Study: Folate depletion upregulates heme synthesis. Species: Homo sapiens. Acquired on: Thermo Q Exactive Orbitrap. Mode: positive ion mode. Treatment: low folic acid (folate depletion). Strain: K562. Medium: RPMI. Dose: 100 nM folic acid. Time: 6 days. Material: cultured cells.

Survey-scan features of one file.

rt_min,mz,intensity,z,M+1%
2.69,101.023,5.4e6,-,-
2.69,345.093,3.0e6,1,18
2.69,151.097,3.0e6,-,-
2.69,141.018,2.9e6,-,-
2.69,169.013,2.7e6,-,-
2.69,133.050,2.1e6,-,-
2.72,171.077,5.8e7,1,8
2.72,197.008,8.2e6,1,8
2.72,292.103,7.3e6,1,13
2.72,155.118,4.1e6,1,11
2.72,264.071,3.5e6,1,11
2.72,153.018,3.3e6,-,-
2.72,215.019,2.3e6,-,-
2.72,201.040,2.2e6,-,-
2.72,328.066,2.1e6,1,14
2.72,197.092,2.1e6,-,-
2.72,234.061,2.1e6,-,-
2.72,251.016,2.0e6,-,-
2.76,184.024,1.4e7,1,8
2.76,266.087,2.1e6,-,-
2.76,246.061,1.7e6,-,-
2.80,216.050,3.1e6,-,-
2.80,298.097,1.9e6,-,-
2.80,217.107,1.8e6,-,-
2.83,155.082,4.1e7,-,-
2.83,169.097,2.3e7,1,8
2.83,227.055,1.8e7,1,9
2.83,224.056,8.3e6,1,8
2.83,209.045,5.6e6,1,11
2.83,229.082,5.4e6,1,9
2.83,256.082,5.1e6,1,9
2.83,281.063,4.5e6,1,12
2.83,241.071,3.2e6,-,-
2.83,167.034,3.2e6,1,9
2.83,225.087,3.0e6,1,12
2.83,111.055,2.7e6,-,-
2.83,171.113,2.6e6,-,-
2.83,228.051,2.5e6,-,-
2.83,222.061,2.2e6,-,-
2.83,225.064,1.6e6,-,-
2.87,157.061,2.3e7,1,8
2.87,137.071,1.2e7,-,-
2.87,141.114,7.6e6,1,6
2.87,244.082,5.5e6,1,12
2.87,311.135,3.6e6,1,14
2.87,215.066,2.5e6,-,-
2.87,304.139,2.2e6,1,16
2.90,110.035,5.2e6,-,-
2.90,125.035,4.8e6,1,6
2.90,187.054,3.7e6,-,-
2.90,143.045,2.0e6,-,-
2.94,83.060,3.9e7,1,5
2.94,159.029,1.2e7,-,-
2.94,142.061,6.6e6,1,5
2.94,275.040,3.0e6,1,12
2.94,134.081,2.6e6,-,-
2.94,114.019,2.1e6,-,-
2.94,174.040,2.0e6,-,-
2.97,155.082,8.1e7,1,8
2.97,169.061,4.0e6,-,-
3.01,139.050,6.6e6,1,6
3.05,123.055,1.6e7,1,6
3.05,90.055,1.1e7,1,4
3.05,245.113,8.4e6,1,10
3.05,148.097,4.1e6,1,7
3.05,196.061,2.1e6,-,-
3.08,291.119,1.1e7,1,12
3.08,141.102,8.8e6,1,8
3.08,176.056,8.2e6,1,7
3.08,246.170,4.0e6,1,13
3.08,130.050,3.7e6,1,5
3.08,355.064,3.0e6,1,19
3.08,204.087,1.7e6,-,-
3.12,134.045,7.3e6,1,5
3.12,103.047,3.1e6,-,-
3.12,188.092,2.9e6,1,7
3.12,178.071,1.9e6,-,-
3.12,222.097,1.7e6,-,-
3.15,120.066,1.9e7,1,4
3.15,286.092,1.3e7,1,13
3.15,102.055,4.3e6,-,-
3.15,292.106,3.5e6,1,7
3.15,216.087,1.9e6,-,-
3.19,192.087,3.6e7,1,8
3.19,141.066,2.7e7,1,6
3.19,261.061,1.7e6,-,-
3.23,143.082,2.3e6,1,7
3.23,172.061,1.9e6,-,-
3.23,274.092,1.6e6,-,-
3.26,201.087,4.0e6,1,9
3.26,155.045,2.0e6,-,-
3.30,187.072,2.9e7,1,8
3.30,185.056,7.4e6,1,7
3.30,234.097,6.5e6,1,10
3.30,173.056,2.2e6,-,-
3.30,199.119,1.7e6,-,-
3.30,137.035,1.7e6,-,-
3.37,272.060,2.6e6,-,-
3.37,430.099,2.0e6,-,-
3.40,326.125,6.9e7,1,11
3.40,354.157,2.3e7,1,15
3.40,325.129,1.6e7,-,-
3.40,309.099,1.6e7,1,12
3.40,353.160,5.8e6,-,-
3.40,137.071,3.6e6,-,-
3.40,315.071,3.4e6,1,11
3.40,139.087,3.2e6,1,6
3.40,232.082,2.9e6,-,-
3.40,121.076,2.5e6,-,-
3.40,277.073,2.5e6,1,14
3.40,171.029,2.1e6,-,-
3.40,484.164,2.0e6,1,19
3.44,203.067,8.5e6,1,9
3.44,291.088,5.8e6,1,13
3.44,308.103,3.7e6,-,-
3.44,248.124,3.2e6,-,-
3.44,331.081,2.9e6,1,12
3.44,185.083,2.8e6,-,-
3.44,225.040,2.6e6,1,10
3.44,243.050,2.0e6,-,-
3.48,185.092,3.8e8,1,9
3.48,343.131,4.6e7,1,13
3.48,207.074,1.7e7,1,6
3.48,208.082,1.3e7,1,7
3.48,342.134,1.1e7,-,-
3.48,149.071,1.0e7,-,-
3.48,365.113,5.4e6,1,20
3.48,151.060,3.6e6,-,-
3.48,133.050,3.6e6,-,-
3.48,186.090,2.5e6,-,-
3.48,193.078,2.0e6,-,-
3.48,95.060,2.0e6,-,-
3.51,167.082,3.1e7,1,8
3.51,188.056,1.6e7,1,8
3.51,169.061,8.9e6,1,9
3.51,185.085,2.8e6,-,-
3.55,113.066,2.6e6,-,-
3.58,170.081,1.2e7,1,10
3.58,271.110,1.0e7,1,10
3.58,270.113,2.6e6,-,-
3.58,113.103,1.8e6,-,-
3.58,152.071,1.6e6,-,-
3.62,113.071,7.6e8,1,6
3.62,95.061,3.0e7,1,5
3.62,127.087,1.4e7,1,8
3.62,114.068,5.8e6,1,6
3.66,113.067,5.6e6,-,-
3.66,113.074,4.6e6,-,-
3.66,113.076,2.2e6,-,-
3.73,212.056,1.8e6,-,-
3.76,143.082,1.0e7,1,7
3.76,168.066,2.1e6,-,-
3.80,217.064,3.4e6,-,-
3.80,125.071,2.3e6,-,-
3.80,186.076,2.0e6,1,10
3.80,170.045,1.7e6,-,-
3.84,217.082,2.3e7,1,9
3.84,171.077,1.9e7,1,7
3.84,127.050,3.3e6,1,6
3.84,243.098,2.7e6,1,11
3.87,335.107,7.7e6,1,16
3.87,290.051,5.6e6,1,11
3.87,150.076,5.4e6,1,6
3.87,174.076,1.7e6,-,-
3.91,248.077,3.7e6,1,10
3.94,153.066,3.2e6,1,7
4.05,157.097,2.7e7,-,-
4.05,215.103,1.6e7,1,10
4.05,252.108,1.6e6,1,13
4.09,180.087,2.0e7,1,7
4.12,112.051,4.8e6,1,4
4.12,95.024,2.1e6,-,-
4.12,158.101,2.1e6,-,-
4.16,99.055,2.7e6,-,-
4.16,81.045,2.1e6,-,-
4.16,226.119,2.1e6,1,11
4.20,161.056,1.6e7,1,5
4.23,203.053,5.9e6,1,7
4.23,182.045,1.9e6,1,13
4.23,260.077,1.8e6,1,11
4.27,127.050,2.1e6,-,-
4.30,143.082,1.1e8,1,7
4.30,125.071,6.9e6,1,6
4.38,239.064,3.2e6,-,-
4.41,141.114,2.5e7,1,7
4.45,217.082,4.0e7,1,8
4.45,199.072,1.9e7,1,9
4.45,208.082,7.2e6,1,8
4.45,242.100,6.6e6,1,9
4.45,167.045,4.2e6,1,7
4.45,137.035,3.0e6,1,8
4.45,120.066,2.4e6,-,-
4.45,134.027,2.1e6,-,-
4.45,169.061,1.7e6,-,-
4.48,220.118,8.4e7,1,10
4.48,173.092,5.6e6,1,7
4.48,202.108,2.9e6,1,12
4.48,204.051,2.1e6,-,-
4.48,201.040,2.1e6,-,-
4.48,296.088,1.6e6,-,-
4.52,245.095,2.2e7,1,10
4.52,227.085,3.3e6,1,12
4.52,267.077,1.7e6,1,14
4.56,302.087,5.2e6,1,12
4.56,186.076,3.1e6,1,9
4.56,354.103,2.0e6,1,12
4.59,117.085,2.0e7,1,4
4.59,171.040,2.7e6,1,9
4.59,359.059,2.0e6,1,15
4.63,188.056,7.7e7,1,8
4.63,171.029,3.1e7,1,7
4.63,143.034,8.2e6,1,6
4.63,111.008,3.2e6,1,6
4.63,241.155,2.6e6,-,-
4.63,212.056,2.0e6,1,10
4.66,129.066,9.5e6,1,5
4.70,155.045,5.8e6,1,8
4.70,386.072,4.7e6,1,17
4.70,126.019,4.5e6,1,5
4.70,158.045,2.7e6,1,6
4.70,315.082,2.1e6,-,-
4.73,216.051,8.7e6,-,-
4.73,192.087,7.6e6,1,8
4.81,166.087,5.0e7,1,10
4.81,120.081,4.9e7,1,9
4.81,201.087,4.3e7,-,-
4.81,172.107,2.4e6,-,-
4.81,126.101,1.9e6,-,-
4.81,103.054,1.7e6,1,10
4.84,176.114,9.1e6,-,-
4.84,129.105,7.2e6,-,-
4.84,223.069,5.7e6,1,9
4.84,165.066,2.0e6,1,7
4.88,141.030,4.8e6,1,5
4.88,256.082,1.9e6,1,12
4.91,343.114,1.7e6,1,16
4.95,150.076,8.4e6,1,5
4.99,242.066,1.2e7,1,11
4.99,246.061,5.0e6,1,10
5.02,204.087,1.9e6,1,10
5.10,183.077,7.1e6,1,9
5.10,202.091,3.9e6,1,9
5.10,227.103,2.1e6,1,12
5.10,183.029,1.7e6,1,11
5.13,317.098,6.9e6,1,12
5.13,185.056,1.8e6,-,-
5.20,173.092,7.8e7,-,-
5.20,155.082,2.9e6,-,-
5.31,173.092,1.1e8,1,7
5.31,86.097,1.0e7,-,-
5.31,247.093,6.4e6,1,11
5.31,104.071,3.1e6,-,-
5.35,173.056,2.7e6,1,8
5.38,111.055,7.2e7,1,7
5.38,129.066,3.6e7,1,5
5.38,308.098,2.7e6,1,13
5.38,113.071,1.6e6,-,-
5.42,132.102,7.1e7,1,7
5.42,86.097,2.6e7,1,5
5.46,139.119,3.9e6,-,-
5.46,219.098,1.6e6,1,10
5.49,171.077,4.9e6,1,9
5.49,159.077,4.2e6,1,7
5.56,171.124,4.5e6,1,8
5.56,148.061,2.4e6,1,7
5.56,158.045,2.3e6,1,6
5.67,184.024,1.0e7,1,7
5.67,162.076,7.9e6,-,-
5.67,186.076,2.4e6,1,8
5.67,277.103,2.2e6,1,10
5.67,204.123,1.7e6,1,8
5.78,162.076,7.0e6,1,7
5.78,173.092,4.8e6,-,-
5.82,259.093,4.8e6,1,11
5.85,132.102,5.5e7,1,6
5.85,86.097,2.5e7,1,5
5.85,195.038,3.3e6,1,6
5.85,184.064,2.4e6,1,6
5.89,139.119,3.7e6,-,-
5.89,194.103,3.7e6,1,7
5.89,304.150,2.6e6,1,13
5.89,158.165,1.9e6,1,10
5.93,118.086,4.6e7,1,6
5.96,86.097,1.6e7,-,-
6.00,150.058,1.7e6,-,-
6.03,171.077,4.3e6,-,-
6.11,231.098,7.6e6,1,10
6.11,201.135,3.1e6,1,8
6.14,173.056,9.1e6,1,6
6.14,218.114,1.9e6,1,8
6.18,188.071,8.1e6,1,12
6.18,205.097,5.1e6,1,12
6.18,253.080,2.1e6,1,11
6.22,150.059,1.4e7,1,6
6.22,133.032,4.1e6,1,5
6.25,203.103,4.8e7,1,9
6.32,185.056,2.3e6,1,7
6.32,125.071,2.0e6,1,8
6.43,146.165,2.2e6,-,-
6.47,141.066,9.2e6,1,7
6.47,159.077,7.6e6,1,7
6.54,242.114,1.2e7,1,10
6.54,130.050,5.7e6,-,-
6.54,156.029,2.0e6,-,-
6.58,329.050,1.1e8,1,14
6.58,271.092,3.4e7,1,11
6.58,374.108,3.1e7,1,17
6.58,346.077,2.3e7,1,14
6.58,448.109,7.8e6,1,18
6.58,201.087,5.3e6,1,9
6.58,171.040,4.2e6,-,-
6.58,333.093,3.9e6,1,14
6.58,127.050,3.2e6,-,-
6.58,367.006,3.1e6,1,18
6.58,214.082,2.6e6,-,-
6.58,336.092,2.5e6,1,13
6.58,109.040,2.3e6,-,-
6.58,432.114,2.0e6,-,-
6.61,351.032,2.0e7,1,14
6.61,120.066,4.7e6,1,4
6.61,102.055,4.5e6,1,4
6.61,164.056,1.7e6,-,-
6.65,205.118,2.5e6,1,7
6.65,139.050,1.9e6,-,-
6.65,198.040,1.8e6,1,8
6.65,374.072,1.6e6,1,12
6.69,189.040,2.5e7,1,7
6.69,129.018,1.3e7,1,5
6.69,211.022,4.0e6,1,7
6.69,204.050,1.9e6,-,-
6.76,344.061,1.6e6,1,14
6.87,157.061,4.8e6,1,6
6.87,292.049,2.7e6,1,12
6.90,289.056,5.5e6,1,12
6.90,334.113,2.4e6,1,14
6.90,208.082,2.1e6,1,8
6.94,406.135,1.7e6,1,16
6.97,118.086,2.5e7,1,6
6.97,72.081,5.8e6,1,5
6.97,173.056,3.2e6,1,7
6.97,195.038,2.1e6,1,6
7.01,124.100,2.7e6,-,-
7.05,127.050,1.9e6,1,5
7.08,146.165,2.2e6,-,-
7.08,214.083,1.8e6,-,-
7.12,129.066,3.6e6,1,5
7.12,256.045,1.8e6,1,12
7.16,145.025,3.0e6,-,-
7.19,177.051,4.9e6,1,7
7.23,261.108,9.5e6,1,11
7.23,122.085,8.0e6,-,-
7.26,116.071,4.3e8,1,6
7.30,70.065,1.1e7,1,8
7.30,116.075,3.3e6,1,13
7.30,116.067,2.5e6,-,-
7.34,241.155,3.6e6,1,12
7.34,146.165,2.9e6,1,11
7.34,269.075,2.0e6,1,10
7.44,247.093,1.4e7,1,10
7.48,165.055,1.0e7,1,11
7.48,206.103,3.0e6,1,9
7.48,219.098,2.3e6,1,9
7.48,147.044,2.3e6,1,11
7.52,182.081,3.1e7,1,10
7.52,136.076,8.8e6,1,10
7.52,123.044,4.1e6,1,7
7.52,192.109,3.9e6,-,-
7.52,119.049,2.5e6,1,7
7.59,175.072,7.6e6,1,6
7.62,189.087,9.6e6,1,7
7.62,171.077,2.5e6,1,9
7.66,122.081,6.6e6,1,4
7.70,257.027,3.7e6,1,9
7.73,162.113,7.1e6,1,7
7.73,89.035,5.3e6,-,-
7.73,318.082,4.8e6,1,12
7.81,146.118,2.3e6,1,7
7.81,266.069,1.7e6,1,9
7.88,89.035,7.3e7,-,-
7.88,177.062,5.2e6,1,4
7.91,200.103,2.8e6,1,9
7.95,261.108,2.9e7,1,11
7.95,249.108,3.8e6,1,10
7.99,175.072,4.0e6,1,6
8.06,188.035,2.1e6,-,-
8.06,155.045,1.7e6,-,-
8.09,225.048,3.0e6,-,-
8.13,166.053,4.5e7,1,6
8.13,172.067,1.5e7,-,-
8.13,149.027,7.2e6,1,5
8.13,154.044,2.0e6,-,-
8.17,203.066,1.8e7,1,8
8.17,185.056,8.5e6,1,7
8.17,167.045,3.0e6,-,-
8.17,214.071,2.5e6,1,9
8.17,137.035,2.3e6,1,8
8.17,374.070,2.1e6,1,12
8.24,178.071,1.5e7,1,6
8.24,247.057,4.7e6,1,6
8.24,300.071,2.1e6,1,12
